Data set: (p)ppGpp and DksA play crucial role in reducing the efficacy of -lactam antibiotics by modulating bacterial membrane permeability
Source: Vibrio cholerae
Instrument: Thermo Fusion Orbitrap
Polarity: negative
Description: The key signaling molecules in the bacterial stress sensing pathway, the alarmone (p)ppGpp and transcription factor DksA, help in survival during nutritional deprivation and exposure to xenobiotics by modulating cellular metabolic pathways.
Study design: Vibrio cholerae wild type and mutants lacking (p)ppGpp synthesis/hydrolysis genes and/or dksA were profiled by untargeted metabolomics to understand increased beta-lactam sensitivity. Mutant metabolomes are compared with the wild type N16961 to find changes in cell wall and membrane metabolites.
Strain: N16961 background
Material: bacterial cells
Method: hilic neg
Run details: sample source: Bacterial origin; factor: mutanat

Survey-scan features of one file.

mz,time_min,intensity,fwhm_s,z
337.0633,5.99,7.9e3,11,-
628.0564,5.99,7.6e3,7,-
232.9396,5.99,7.0e3,9,-
206.0016,5.99,6.7e3,12,-
189.0404,5.99,6.1e3,12,-
125.8993,5.99,5.7e3,41,-
230.0672,5.99,5.3e3,9,-
387.2755,5.99,5.0e3,37,-
717.2954,6.02,3.8e4,9,1
358.1439,6.02,3.6e4,9,2
181.9859,6.02,3.4e4,11,-
133.0331,6.02,3.1e4,12,-
146.0246,6.02,2.9e4,14,-
132.9956,6.02,2.4e4,11,-
191.0673,6.02,2.0e4,11,-
242.0671,6.02,1.8e4,9,-
133.4234,6.02,1.5e4,12,-
331.9479,6.02,1.3e4,7,-
211.0013,6.02,1.2e4,19,-
274.0571,6.02,1.2e4,9,-
125.9001,6.02,1.2e4,16,-
175.0247,6.02,1.1e4,11,-
415.1837,6.02,1.1e4,7,-
468.0329,6.02,1.0e4,7,-
218.0671,6.02,8.9e3,18,-
278.0883,6.02,8.6e3,7,-
332.1466,6.02,8.6e3,12,-
248.0777,6.02,6.2e3,11,-
546.0650,6.02,6.1e3,7,-
228.0517,6.05,5.0e4,9,-
319.9252,6.05,4.0e4,11,-
260.0778,6.05,3.6e4,9,-
173.0567,6.05,3.3e4,12,-
98.9557,6.05,2.7e4,11,-
232.8835,6.05,2.6e4,9,-
321.0496,6.05,2.4e4,11,-
516.0542,6.05,1.8e4,14,-
523.1683,6.05,1.8e4,7,-
356.0157,6.05,1.7e4,12,-
360.1413,6.05,1.5e4,9,-
132.6067,6.05,1.5e4,12,-
417.8927,6.05,1.2e4,7,-
169.8771,6.05,1.2e4,27,-
186.0174,6.05,1.2e4,7,-
420.9962,6.05,1.1e4,9,-
136.9644,6.05,9.6e3,25,-
244.0464,6.05,9.1e3,7,-
308.0990,6.05,8.8e3,7,-
186.0408,6.05,7.3e3,11,-
556.0490,6.05,6.5e3,18,-
451.0046,6.05,6.3e3,7,-
314.0554,6.05,5.9e3,7,-
146.0674,6.08,4.6e4,9,-
183.9707,6.08,3.7e4,12,-
466.9782,6.08,3.5e4,12,-
344.0404,6.08,3.4e4,9,-
245.9712,6.08,3.3e4,14,-
290.0883,6.08,3.1e4,7,-
531.0650,6.08,2.9e4,12,-
145.5773,6.08,2.8e4,9,-
504.9344,6.08,2.8e4,9,-
146.5166,6.08,2.7e4,12,-
123.9020,6.08,2.5e4,18,-
455.0975,6.08,2.0e4,16,-
574.0596,6.08,1.9e4,11,-
303.9513,6.08,1.8e4,9,-
306.0768,6.08,1.6e4,11,-
588.0754,6.08,1.5e4,14,-
210.9918,6.08,1.5e4,7,-
294.0833,6.08,1.4e4,9,-
488.9605,6.08,1.4e4,9,-
218.0306,6.08,1.3e4,9,-
145.9418,6.08,1.3e4,11,-
508.0379,6.08,1.2e4,11,-
262.0570,6.08,1.1e4,7,-
689.9436,6.08,1.1e4,7,-
226.9964,6.08,1.1e4,14,-
288.1204,6.08,1.0e4,11,-
118.9985,6.08,1.0e4,12,-
156.0666,6.08,1.0e4,14,-
125.0243,6.08,9.4e3,19,-
149.0534,6.08,9.0e3,12,-
255.1101,6.08,8.6e3,16,-
512.5739,6.08,7.5e3,11,-
325.0332,6.08,7.4e3,18,-
541.0250,6.08,7.0e3,7,-
318.0598,6.11,4.9e4,12,-
213.0170,6.11,4.6e4,11,-
146.0622,6.11,3.0e4,14,-
244.0139,6.11,2.6e4,14,-
265.9954,6.11,2.4e4,11,-
603.0040,6.11,2.4e4,9,-
566.1233,6.11,2.3e4,7,-
493.1091,6.11,2.2e4,12,-
215.1038,6.11,1.7e4,9,-
146.0263,6.11,1.6e4,7,-
175.0724,6.11,1.5e4,9,-
376.0653,6.11,1.4e4,11,-
201.9813,6.11,1.3e4,7,-
481.9794,6.11,1.3e4,11,-
414.0210,6.11,1.1e4,9,-
241.0944,6.11,9.7e3,12,-
716.0741,6.11,8.3e3,9,-
317.0393,6.11,8.0e3,9,-
215.9606,6.11,7.6e3,11,-
144.0664,6.11,6.6e3,110,-
618.0858,6.14,5.3e4,11,-
362.6028,6.14,4.4e4,9,2
88.9879,6.14,4.2e4,23,-
330.0611,6.14,3.7e4,12,-
687.1072,6.14,3.2e4,9,-
431.1044,6.14,2.9e4,7,-
575.1944,6.14,2.6e4,7,-
316.0441,6.14,2.5e4,12,-
444.0235,6.14,2.5e4,11,-
402.6678,6.14,2.1e4,7,-
526.1184,6.14,2.0e4,7,-
274.1047,6.14,1.9e4,11,-
196.9762,6.14,1.7e4,7,-
184.9856,6.14,1.5e4,23,-
343.5518,6.14,1.4e4,7,-
246.0174,6.14,1.4e4,34,-
326.9796,6.14,1.2e4,11,-
185.0567,6.14,1.2e4,11,-
166.9750,6.14,1.2e4,18,-
306.9300,6.14,8.9e3,9,-
363.0338,6.14,8.0e3,11,-
110.9851,6.14,7.1e3,7,-
194.9371,6.14,6.3e3,11,-
285.0497,6.14,5.9e3,12,-
513.1228,6.17,4.7e4,7,-
289.1043,6.17,4.6e4,9,-
304.1152,6.17,4.3e4,11,-
404.1048,6.17,3.0e4,9,-
571.1284,6.17,3.0e4,7,-
499.1073,6.17,2.8e4,9,-
688.1723,6.17,2.8e4,7,-
271.0340,6.17,2.0e4,11,-
305.0280,6.17,2.0e4,7,-
215.0674,6.17,1.8e4,11,-
142.0508,6.17,1.7e4,19,-
405.0917,6.17,1.6e4,7,-
303.0124,6.17,1.5e4,14,-
619.8275,6.17,1.2e4,11,-
268.9740,6.17,1.2e4,11,-
145.0141,6.17,1.2e4,18,-
198.0175,6.17,1.1e4,12,-
765.1003,6.17,1.1e4,12,-
367.1494,6.17,9.2e3,7,-
291.0836,6.17,8.8e3,11,-
190.0721,6.17,7.1e3,9,-
576.0750,6.17,6.4e3,14,-
173.0818,6.17,4.8e3,55,-
98.9667,6.20,5.4e4,9,-
318.5119,6.20,4.8e4,7,2
165.0192,6.20,4.6e4,69,-
444.0328,6.20,4.5e4,14,-
603.6609,6.20,3.5e4,5,2
257.0070,6.20,3.2e4,12,-
588.6560,6.20,3.1e4,7,-
560.1450,6.20,2.6e4,7,-
347.0531,6.20,2.2e4,12,-
375.1160,6.20,2.1e4,9,-
442.0525,6.20,2.0e4,7,-
334.1258,6.20,1.9e4,11,-
419.9886,6.20,1.6e4,9,-
638.0309,6.20,1.3e4,7,-
401.0258,6.20,1.3e4,7,-
360.9848,6.20,1.3e4,14,-
606.0864,6.20,1.2e4,11,-
283.1050,6.20,1.2e4,11,-
633.6194,6.20,1.2e4,7,-
520.0572,6.20,1.1e4,11,-
518.0698,6.20,1.0e4,7,-
175.0612,6.20,1.0e4,28,-
583.0586,6.20,9.1e3,7,-
564.0640,6.20,8.0e3,7,-
338.0666,6.20,7.3e3,7,-
134.0470,6.23,5.2e4,27,-
462.0670,6.23,3.2e4,11,-
136.8916,6.23,2.7e4,60,-
213.0881,6.23,1.8e4,9,-
329.0306,6.23,1.8e4,11,-
431.0362,6.23,1.7e4,11,-
273.1207,6.23,1.4e4,9,-
244.9391,6.23,1.3e4,7,-
135.8947,6.23,1.1e4,69,-
330.6047,6.23,1.0e4,7,-
203.0673,6.23,8.6e3,16,-
468.9922,6.23,8.4e3,7,-
153.9909,6.23,7.1e3,9,-
399.0100,6.23,6.3e3,11,-
231.0987,6.26,4.7e4,12,-
283.0703,6.26,3.3e4,9,-
320.1101,6.26,2.2e4,11,-
306.0499,6.26,2.1e4,11,-
145.0982,6.26,1.9e4,11,-
164.0386,6.26,1.6e4,9,-
220.9711,6.26,1.6e4,12,-
199.0014,6.26,1.2e4,16,-
